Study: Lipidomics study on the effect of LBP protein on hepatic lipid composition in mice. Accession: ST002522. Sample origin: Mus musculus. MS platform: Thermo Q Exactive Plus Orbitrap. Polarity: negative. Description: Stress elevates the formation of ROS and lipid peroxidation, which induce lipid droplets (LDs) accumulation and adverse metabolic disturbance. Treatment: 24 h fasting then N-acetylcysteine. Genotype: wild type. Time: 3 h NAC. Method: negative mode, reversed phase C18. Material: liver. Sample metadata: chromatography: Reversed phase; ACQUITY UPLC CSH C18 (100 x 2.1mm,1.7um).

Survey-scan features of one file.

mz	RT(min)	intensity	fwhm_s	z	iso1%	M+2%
303.1964	1.31	9.2e4	11	-	-	-
381.2273	1.31	7.7e4	10	-	-	-
291.1968	1.31	7.0e4	15	-	-	-
309.1730	1.34	4.1e5	16	1	16	-
384.2214	1.34	3.4e5	11	-	-	-
664.0660	1.34	1.2e5	12	1	34	-
377.2702	1.34	1.2e5	16	1	25	-
287.2227	1.34	9.9e4	22	-	-	-
413.1817	1.34	9.4e4	11	-	-	-
461.1634	1.34	9.0e4	12	-	-	-
271.1914	1.34	7.1e4	14	-	-	-
1124.3765	1.34	7.0e4	22	-	-	-
311.1686	1.36	7.7e5	12	1	22	-
279.1964	1.36	5.0e5	12	1	21	-
610.3160	1.36	4.3e5	14	1	37	-
356.9141	1.36	2.4e5	18	1	27	16
379.1219	1.36	1.6e5	11	1	27	-
277.1806	1.36	1.5e5	11	-	-	-
643.2895	1.36	7.1e4	8	-	-	-
703.2506	1.36	6.5e4	10	-	-	-
555.2732	1.38	3.5e5	15	-	-	-
526.2928	1.38	1.0e5	7	-	-	-
580.3268	1.38	6.1e4	11	-	-	-
424.1196	1.38	6.1e4	8	-	-	-
265.1233	1.40	4.6e5	11	1	18	-
324.2001	1.40	2.2e5	14	-	-	-
403.0450	1.40	1.5e5	10	-	-	-
200.8582	1.40	5.9e4	11	-	-	-
355.1582	1.40	5.9e4	21	-	-	-
434.2370	1.42	7.0e5	23	-	-	-
432.2210	1.42	4.2e5	14	1	24	-
360.2213	1.42	3.2e5	12	-	-	-
353.2001	1.42	2.7e5	11	1	23	-
595.2897	1.42	1.7e5	8	-	-	-
502.2939	1.42	1.1e5	6	-	-	-
421.2256	1.42	1.0e5	12	-	-	-
536.2993	1.42	9.5e4	10	-	-	-
498.2629	1.45	9.9e5	12	1	29	-
522.2624	1.45	6.8e5	12	1	28	-
397.2240	1.45	2.5e5	27	-	-	-
